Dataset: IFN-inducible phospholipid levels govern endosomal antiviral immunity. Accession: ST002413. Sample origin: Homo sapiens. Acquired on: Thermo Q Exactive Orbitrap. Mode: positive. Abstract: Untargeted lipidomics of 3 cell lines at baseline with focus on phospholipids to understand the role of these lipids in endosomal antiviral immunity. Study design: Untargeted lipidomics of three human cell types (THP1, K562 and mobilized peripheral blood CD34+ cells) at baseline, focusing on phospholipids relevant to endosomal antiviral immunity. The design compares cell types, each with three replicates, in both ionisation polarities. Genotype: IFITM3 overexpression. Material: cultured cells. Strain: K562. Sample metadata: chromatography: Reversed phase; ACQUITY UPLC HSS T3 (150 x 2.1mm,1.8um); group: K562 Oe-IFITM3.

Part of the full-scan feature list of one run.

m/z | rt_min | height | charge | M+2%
315.8895 | 1.90 | 1.1e4 | - | -
272.2222 | 1.90 | 8.4e3 | - | -
696.4670 | 1.90 | 7.1e3 | - | -
177.9809 | 1.90 | 7.0e3 | - | -
244.9542 | 1.90 | 6.3e3 | - | -
167.0486 | 1.90 | 1.4e4 | - | -
335.9318 | 1.90 | 1.3e4 | - | -
414.8645 | 1.90 | 1.2e4 | - | -
436.8466 | 1.90 | 1.0e4 | - | -
681.7917 | 1.90 | 6.1e3 | 3 | -
236.9949 | 1.93 | 8.9e3 | - | -
258.2067 | 1.93 | 8.6e3 | - | -
242.0893 | 1.93 | 6.6e3 | - | -
191.0704 | 1.93 | 5.9e3 | - | -
218.9844 | 1.96 | 2.8e4 | - | -
142.0350 | 1.96 | 9.4e3 | - | -
335.9922 | 1.96 | 7.0e3 | - | -
774.8497 | 1.96 | 6.9e3 | - | -
652.7743 | 1.96 | 5.9e3 | - | -
237.9550 | 1.96 | 3.8e4 | - | -
242.2843 | 1.96 | 3.2e4 | - | -
222.0551 | 1.96 | 2.3e4 | - | -
240.9162 | 1.96 | 9.8e3 | - | -
760.1750 | 1.96 | 9.5e3 | - | -
667.1162 | 1.96 | 8.1e3 | - | -
180.0447 | 1.96 | 7.3e3 | - | -
256.9858 | 1.96 | 7.0e3 | - | -
574.3905 | 1.96 | 6.6e3 | - | -
151.0867 | 1.96 | 6.2e3 | - | -
172.0970 | 1.96 | 5.7e3 | - | -
236.9571 | 1.99 | 2.9e4 | - | -
261.1123 | 1.99 | 1.8e4 | - | -
354.8670 | 1.99 | 8.8e3 | - | -
789.5250 | 2.00 | 8.5e3 | - | -
355.8012 | 2.00 | 8.2e3 | - | -
275.9347 | 2.00 | 7.6e3 | - | -
652.4403 | 2.00 | 5.9e3 | - | -
155.1476 | 2.02 | 1.0e4 | - | -
136.0217 | 2.03 | 1.5e4 | - | -
316.8873 | 2.03 | 1.4e4 | - | -
745.1650 | 2.03 | 7.6e3 | 3 | -
852.8988 | 2.03 | 6.7e3 | - | -
338.9294 | 2.03 | 5.7e3 | - | -
142.0864 | 2.05 | 6.5e3 | - | -
183.0617 | 2.06 | 3.9e4 | 1 | 17
341.2225 | 2.06 | 1.1e4 | - | -
730.4890 | 2.06 | 7.7e3 | - | -
715.8138 | 2.06 | 7.0e3 | - | -
294.9053 | 2.06 | 7.0e3 | - | -
313.2738 | 2.06 | 6.5e3 | - | -
262.2379 | 2.08 | 9.7e3 | - | -
172.9758 | 2.09 | 2.7e4 | - | -
238.0153 | 2.09 | 2.2e4 | - | -
218.2116 | 2.09 | 1.8e4 | - | -
316.9476 | 2.09 | 1.2e4 | - | -
442.3376 | 2.09 | 9.6e3 | - | -
794.1969 | 2.09 | 9.3e3 | - | -
701.1385 | 2.09 | 8.3e3 | - | -
357.9137 | 2.09 | 7.5e3 | - | -
259.9611 | 2.11 | 1.2e4 | - | -
168.1387 | 2.11 | 1.1e4 | - | -
417.8014 | 2.11 | 7.4e3 | - | -
400.3505 | 2.11 | 6.2e3 | - | -
284.0929 | 2.12 | 4.2e4 | - | -
283.0953 | 2.12 | 3.4e4 | - | -
403.1390 | 2.12 | 2.6e4 | - | -
168.1133 | 2.12 | 9.7e3 | - | -
808.8741 | 2.12 | 9.4e3 | - | -
779.1873 | 2.12 | 7.3e3 | 3 | -
177.9578 | 2.12 | 7.2e3 | - | -
206.0777 | 2.12 | 6.4e3 | - | -
210.1350 | 2.12 | 6.3e3 | - | -
169.0861 | 2.12 | 5.9e3 | - | -
173.0784 | 2.12 | 5.6e3 | - | -
170.1177 | 2.14 | 1.4e4 | - | -
132.1332 | 2.14 | 1.2e4 | - | -
155.1478 | 2.14 | 1.0e4 | - | -
277.9337 | 2.14 | 8.1e3 | - | -
764.5130 | 2.14 | 7.3e3 | 3 | -
242.0894 | 2.15 | 6.5e3 | - | -
515.0081 | 2.15 | 6.4e3 | - | -
149.0599 | 2.15 | 6.3e3 | - | -
298.0729 | 2.15 | 5.9e3 | - | -
686.7985 | 2.18 | 1.0e4 | - | -
255.2066 | 2.18 | 8.9e3 | - | -
154.0976 | 2.18 | 8.5e3 | - | -
141.1341 | 2.18 | 6.7e3 | - | -
257.2112 | 2.18 | 5.7e3 | - | -
177.0435 | 2.20 | 1.7e4 | - | -
294.9406 | 2.20 | 5.7e3 | - | -
182.0319 | 2.21 | 2.7e4 | - | -
229.1993 | 2.21 | 9.7e3 | - | -
141.0913 | 2.21 | 7.8e3 | - | -
168.1021 | 2.21 | 7.7e3 | - | -
433.1495 | 2.23 | 3.1e4 | - | -
300.9135 | 2.23 | 1.3e4 | - | -
196.0041 | 2.23 | 7.9e3 | - | -
177.1388 | 2.23 | 6.8e3 | - | -
273.1674 | 2.23 | 6.2e3 | - | -
735.1606 | 2.24 | 7.1e3 | 3 | -
225.1963 | 2.26 | 1.0e4 | - | -
139.1119 | 2.26 | 7.1e3 | - | -
516.2091 | 2.27 | 1.5e4 | - | -
166.0547 | 2.27 | 6.5e3 | - | -
240.0656 | 2.29 | 7.7e3 | - | -
706.1443 | 2.29 | 6.5e3 | - | -
241.0861 | 2.30 | 6.2e4 | - | -
199.0756 | 2.30 | 3.0e4 | - | -
155.1483 | 2.30 | 9.5e3 | - | -
185.1175 | 2.30 | 7.3e3 | - | -
720.4852 | 2.32 | 7.2e3 | 3 | -
156.0093 | 2.32 | 7.2e3 | - | -
691.1348 | 2.32 | 6.5e3 | 3 | -
280.9089 | 2.32 | 6.4e3 | - | -
202.9943 | 2.33 | 2.0e4 | - | -
784.1943 | 2.33 | 7.3e3 | - | -
216.1596 | 2.33 | 5.9e3 | - | -
230.2116 | 2.36 | 1.5e4 | - | -
157.9885 | 2.36 | 9.7e3 | - | -
127.1273 | 2.36 | 8.6e3 | - | -
127.1279 | 2.36 | 6.3e3 | - | -
509.2068 | 2.38 | 2.0e4 | - | -
132.1332 | 2.38 | 1.1e4 | - | -
192.0067 | 2.38 | 5.9e3 | - | -
199.0392 | 2.39 | 8.2e4 | - | -
139.0180 | 2.39 | 3.1e4 | - | -
344.8985 | 2.39 | 6.1e3 | - | -
266.1752 | 2.41 | 5.8e4 | - | -
244.9542 | 2.41 | 7.7e3 | - | -
193.1589 | 2.41 | 7.1e3 | - | -
126.0908 | 2.41 | 6.2e3 | - | -
176.9832 | 2.42 | 3.8e4 | - | -
186.0796 | 2.42 | 1.8e4 | - | -
155.1490 | 2.42 | 1.0e4 | - | -
500.3795 | 2.42 | 7.1e3 | - | -
183.9748 | 2.42 | 6.6e3 | - | -
401.1596 | 2.42 | 6.5e3 | - | -
207.1382 | 2.42 | 5.7e3 | - | -
229.1800 | 2.45 | 6.7e3 | - | -
158.9725 | 2.45 | 6.8e4 | - | -
157.9747 | 2.45 | 2.5e4 | - | -
259.0968 | 2.45 | 1.4e4 | - | -
175.0012 | 2.45 | 1.1e4 | - | -
143.0816 | 2.45 | 5.7e3 | - | -
256.9605 | 2.48 | 1.2e4 | - | -
200.0422 | 2.48 | 5.6e3 | - | -
283.1178 | 2.51 | 1.2e4 | - | -
141.9892 | 2.51 | 9.6e3 | - | -
315.2644 | 2.54 | 1.7e4 | - | -
132.1333 | 2.54 | 1.1e4 | - | -
126.0914 | 2.54 | 5.8e3 | - | -
179.0640 | 2.54 | 5.8e3 | - | -
228.1960 | 2.57 | 7.1e4 | - | -
158.0490 | 2.57 | 5.4e4 | - | -
250.1779 | 2.57 | 3.4e4 | - | -
286.2490 | 2.57 | 1.8e4 | - | -
279.0937 | 2.57 | 8.7e3 | - | -
175.1483 | 2.57 | 7.3e3 | - | -
357.9137 | 2.57 | 6.6e3 | - | -
401.3415 | 2.57 | 2.5e4 | - | -
211.1694 | 2.57 | 1.1e4 | - | -
182.1541 | 2.57 | 6.5e3 | - | -
181.0328 | 2.57 | 5.8e3 | - | -
515.0078 | 2.57 | 5.7e3 | - | -
169.0974 | 2.60 | 6.1e3 | - | -
257.0211 | 2.60 | 6.5e3 | - | -
141.0053 | 2.60 | 6.5e3 | - | -
144.0657 | 2.60 | 5.6e3 | - | -
237.9901 | 2.63 | 1.2e4 | - | -
183.0101 | 2.63 | 2.0e4 | - | -
185.0215 | 2.63 | 9.9e3 | - | -
392.2878 | 2.63 | 9.1e3 | - | -
239.1643 | 2.63 | 7.5e3 | - | -
496.9006 | 2.63 | 6.5e3 | - | -
299.2582 | 2.66 | 6.3e3 | - | -
421.3359 | 2.67 | 8.3e3 | - | -
127.1279 | 2.67 | 6.3e3 | - | -
126.0915 | 2.67 | 6.2e3 | - | -
520.3329 | 2.67 | 6.1e3 | - | -
373.1284 | 2.69 | 1.7e4 | - | -
200.0231 | 2.70 | 2.7e4 | - | -
200.0041 | 2.70 | 2.3e4 | - | -
278.9920 | 2.70 | 7.5e3 | - | -
578.9036 | 2.70 | 5.8e3 | - | -
216.1791 | 2.72 | 5.7e3 | - | -
155.1478 | 2.73 | 1.3e4 | - | -
241.0258 | 2.73 | 1.0e4 | - | -
384.3345 | 2.73 | 6.3e3 | - | -
404.2070 | 2.75 | 4.8e4 | 1 | -
409.1625 | 2.75 | 4.3e4 | - | -
425.1361 | 2.75 | 4.2e4 | - | -
474.2853 | 2.75 | 1.6e4 | - | -
432.2385 | 2.75 | 1.4e4 | - | -
295.2269 | 2.75 | 8.2e3 | - | -
185.0859 | 2.75 | 5.7e3 | - | -
558.4213 | 2.75 | 5.6e3 | - | -
201.0722 | 2.76 | 7.7e3 | - | -
184.0570 | 2.76 | 7.3e3 | - | -
363.9552 | 2.76 | 6.3e3 | - | -
183.0981 | 2.78 | 7.4e3 | - | -
278.9315 | 2.82 | 1.5e4 | - | -
217.9504 | 2.82 | 7.9e3 | - | -
242.0894 | 2.82 | 7.1e3 | - | -
263.2006 | 2.85 | 5.7e3 | - | -
141.1329 | 2.87 | 1.0e4 | - | -
141.0914 | 2.87 | 7.7e3 | - | -
126.0914 | 2.87 | 5.9e3 | - | -
225.1487 | 2.88 | 3.4e4 | - | -
298.0730 | 2.88 | 7.8e3 | - | -
372.3194 | 2.88 | 7.5e3 | - | -
379.8458 | 2.88 | 6.1e3 | - | -
136.0758 | 2.90 | 5.7e3 | - | -
181.0147 | 2.91 | 5.0e4 | - | -
127.1274 | 2.91 | 6.0e3 | - | -
169.1225 | 2.93 | 5.6e3 | - | -
403.1755 | 2.94 | 1.8e4 | - | -
283.1177 | 2.94 | 1.4e4 | - | -
132.1332 | 2.94 | 1.4e4 | - | -
229.1800 | 2.94 | 6.1e3 | - | -
327.2013 | 2.96 | 5.8e3 | - | -
143.9811 | 2.97 | 1.5e4 | - | -
272.2221 | 2.97 | 7.5e3 | - | -
152.0708 | 2.97 | 6.5e3 | - | -
477.3805 | 3.00 | 6.1e4 | - | -
463.3646 | 3.00 | 4.7e4 | 1 | -
393.2862 | 3.00 | 2.2e4 | - | -
353.2227 | 3.03 | 2.5e4 | - | -
140.0383 | 3.03 | 1.7e4 | - | -
299.9156 | 3.03 | 8.1e3 | - | -
362.9573 | 3.03 | 6.0e3 | - | -
196.1811 | 3.03 | 5.6e3 | - | -
201.0024 | 3.05 | 3.9e4 | - | -
430.2441 | 3.05 | 1.7e4 | - | -
446.2368 | 3.06 | 8.9e3 | - | -
166.0865 | 3.06 | 6.6e3 | - | -
202.1592 | 3.06 | 6.1e3 | - | -
132.1452 | 3.09 | 6.6e3 | - | -
140.9914 | 3.09 | 1.1e4 | - | -
223.0639 | 3.12 | 2.5e4 | - | -
266.2116 | 3.12 | 6.2e3 | - | -
205.1106 | 3.12 | 6.1e3 | - | -
236.9950 | 3.12 | 5.9e3 | - | -
169.0861 | 3.15 | 5.7e3 | - | -
219.0133 | 3.15 | 5.7e3 | - | -
172.1697 | 3.15 | 9.4e4 | - | -
181.0649 | 3.15 | 3.7e4 | - | -
260.0808 | 3.15 | 1.4e4 | - | -
204.0901 | 3.15 | 7.1e3 | - | -
205.0861 | 3.15 | 6.0e3 | - | -
341.8900 | 3.18 | 6.7e3 | - | -
134.1444 | 3.18 | 6.5e3 | - | -
235.2015 | 3.18 | 6.0e3 | - | -
185.1175 | 3.18 | 6.0e3 | - | -
139.0503 | 3.21 | 6.6e3 | - | -
177.1388 | 3.21 | 6.2e3 | - | -
246.2430 | 3.24 | 2.1e4 | - | -
471.3070 | 3.24 | 2.0e4 | - | -
202.0005 | 3.24 | 9.1e3 | - | -
199.1443 | 3.24 | 6.2e3 | - | -
278.1277 | 3.24 | 6.1e3 | - | -
238.2279 | 3.24 | 5.6e3 | - | -
164.1436 | 3.28 | 6.5e3 | - | -
149.0599 | 3.30 | 1.1e4 | - | -
216.1597 | 3.30 | 6.0e3 | - | -
384.3343 | 3.31 | 6.7e3 | - | -
214.1803 | 3.33 | 6.0e3 | - | -
257.2670 | 3.33 | 5.6e3 | - | -
244.1395 | 3.34 | 2.7e4 | - | -
159.9701 | 3.34 | 1.1e4 | - | -
225.1963 | 3.34 | 8.4e3 | - | -
208.1334 | 3.34 | 6.2e3 | - | -
155.1477 | 3.36 | 1.7e4 | - | -
298.2378 | 3.36 | 8.8e3 | - | -
255.1593 | 3.36 | 7.6e3 | - | -
281.2112 | 3.36 | 5.9e3 | - | -
183.1494 | 3.36 | 5.8e3 | - | -
132.1333 | 3.37 | 1.5e4 | - | -
243.1190 | 3.37 | 1.0e4 | - | -
156.0788 | 3.37 | 6.2e3 | - | -
305.1573 | 3.37 | 5.9e3 | - | -
269.1750 | 3.39 | 6.8e3 | - | -
204.1749 | 3.39 | 6.2e3 | - | -
299.2583 | 3.40 | 6.5e3 | - | -
169.0973 | 3.40 | 6.2e3 | - | -
599.3907 | 3.43 | 1.5e4 | - | -
473.2650 | 3.45 | 8.3e4 | 1 | -
415.2117 | 3.45 | 2.4e4 | 1 | -
432.2382 | 3.45 | 7.1e3 | - | -
169.1775 | 3.45 | 5.9e3 | - | -
127.1279 | 3.46 | 7.1e3 | - | -
674.5043 | 3.46 | 6.1e3 | - | -
262.1501 | 3.48 | 9.3e3 | - | -
244.9325 | 3.48 | 7.1e3 | - | -
126.0914 | 3.48 | 6.1e3 | - | -
193.1914 | 3.48 | 5.7e3 | - | -
263.2370 | 3.48 | 5.7e3 | - | -
141.0912 | 3.51 | 7.6e3 | - | -
367.2382 | 3.52 | 5.8e4 | - | -
220.9711 | 3.52 | 8.5e3 | - | -
226.2168 | 3.52 | 7.0e3 | - | -
235.1695 | 3.52 | 6.9e3 | - | -
226.9047 | 3.52 | 5.8e3 | - | -
282.9497 | 3.52 | 5.6e3 | - | -
229.1800 | 3.52 | 5.6e3 | - | -
246.1490 | 3.54 | 1.4e4 | - | -
344.9847 | 3.54 | 6.0e3 | - | -
141.1334 | 3.55 | 1.1e4 | - | -
256.2272 | 3.55 | 7.3e3 | - | -
126.0915 | 3.57 | 7.0e3 | - | -
164.1284 | 3.57 | 6.8e3 | - | -
169.1643 | 3.57 | 5.7e3 | - | -
144.9823 | 3.58 | 6.8e3 | - | -
229.1994 | 3.58 | 6.7e3 | - | -
181.0329 | 3.60 | 8.2e3 | - | -
230.1753 | 3.60 | 6.6e3 | - | -
134.1450 | 3.60 | 6.6e3 | - | -
363.9550 | 3.61 | 9.1e3 | - | -
204.9399 | 3.61 | 6.3e3 | - | -
204.0525 | 3.63 | 9.8e3 | - | -
143.0816 | 3.63 | 5.8e3 | - | -
132.1808 | 3.63 | 5.6e3 | - | -
237.1849 | 3.64 | 1.2e4 | - | -
137.1075 | 3.64 | 8.7e3 | - | -
162.0089 | 3.64 | 7.0e3 | - | -
341.8897 | 3.64 | 6.0e3 | - | -
305.1573 | 3.67 | 6.8e3 | - | -
199.1331 | 3.67 | 6.7e3 | - | -
330.3116 | 3.69 | 1.4e4 | - | -
426.3427 | 3.70 | 1.2e4 | - | -
139.0868 | 3.70 | 8.9e3 | - | -
240.2323 | 3.73 | 7.4e4 | 1 | -
401.3497 | 3.73 | 2.8e4 | - | -
365.2778 | 3.73 | 2.3e4 | - | -
196.1811 | 3.73 | 5.9e3 | - | -
306.2042 | 3.76 | 6.3e3 | - | -
327.1003 | 3.76 | 6.6e4 | - | -
352.1529 | 3.76 | 5.4e4 | - | -
188.1646 | 3.76 | 3.8e4 | - | -
406.1331 | 3.76 | 3.1e4 | - | -
446.1619 | 3.76 | 2.8e4 | - | -
406.1936 | 3.76 | 2.2e4 | - | -
393.1293 | 3.76 | 2.0e4 | - | -
302.1963 | 3.76 | 1.9e4 | - | -
405.1351 | 3.76 | 1.9e4 | - | -
249.1851 | 3.76 | 1.2e4 | - | -
446.1121 | 3.76 | 1.2e4 | - | -
127.1275 | 3.76 | 8.1e3 | - | -
237.1375 | 3.76 | 7.8e3 | - | -
183.1131 | 3.76 | 7.0e3 | - | -
431.0857 | 3.79 | 3.9e4 | - | -
351.1190 | 3.79 | 2.8e4 | - | -
447.1097 | 3.79 | 1.8e4 | - | -
409.1034 | 3.79 | 1.5e4 | - | -
396.1042 | 3.79 | 1.4e4 | - | -
211.1937 | 3.79 | 1.3e4 | - | -
369.0849 | 3.79 | 1.3e4 | - | -
141.1329 | 3.79 | 1.1e4 | - | -
469.1150 | 3.79 | 7.2e3 | - | -
132.0962 | 3.79 | 6.0e3 | - | -
155.1008 | 3.79 | 6.0e3 | - | -
395.3117 | 3.79 | 2.4e4 | - | -
285.2255 | 3.79 | 1.0e4 | - | -
312.2533 | 3.79 | 9.5e3 | - | -
359.2405 | 3.79 | 7.6e3 | - | -
207.1382 | 3.79 | 6.9e3 | - | -
277.2164 | 3.79 | 6.3e3 | - | -
136.0758 | 3.79 | 5.9e3 | - | -
141.0912 | 3.82 | 6.5e3 | - | -
211.1442 | 3.82 | 8.0e3 | - | -
278.9919 | 3.85 | 5.9e3 | - | -
186.1854 | 3.85 | 8.3e3 | - | -
262.9070 | 3.88 | 1.4e4 | - | -
238.9525 | 3.88 | 5.7e3 | - | -
387.1931 | 3.88 | 8.2e4 | 1 | -
164.9302 | 3.88 | 6.0e4 | - | -
142.9482 | 3.88 | 3.9e4 | - | -
359.3269 | 3.88 | 1.4e4 | - | -
141.1433 | 3.88 | 1.2e4 | - | -
384.7722 | 3.88 | 9.9e3 | - | -
256.9605 | 3.88 | 8.8e3 | - | -
227.1643 | 3.88 | 7.1e3 | - | -
218.1906 | 3.88 | 6.6e3 | - | -
300.9738 | 3.88 | 6.6e3 | - | -
126.0915 | 3.88 | 6.2e3 | - | -
129.1105 | 3.88 | 6.1e3 | - | -
612.4128 | 3.88 | 5.8e3 | - | -
237.9901 | 3.91 | 9.1e3 | - | -
179.0479 | 3.91 | 5.6e3 | - | -
568.3872 | 3.92 | 9.8e3 | - | -
199.1695 | 3.92 | 8.3e3 | - | -
156.0422 | 3.92 | 7.4e3 | - | -
261.1204 | 3.92 | 6.4e3 | - | -
198.1603 | 3.92 | 6.0e3 | - | -
164.1436 | 3.92 | 6.0e3 | - | -
173.1174 | 3.92 | 5.7e3 | - | -
242.0894 | 3.92 | 5.7e3 | - | -
168.1578 | 3.94 | 6.3e3 | - | -
343.1316 | 3.95 | 1.0e4 | - | -
221.1174 | 3.95 | 7.2e3 | - | -
155.2084 | 3.95 | 5.8e3 | - | -
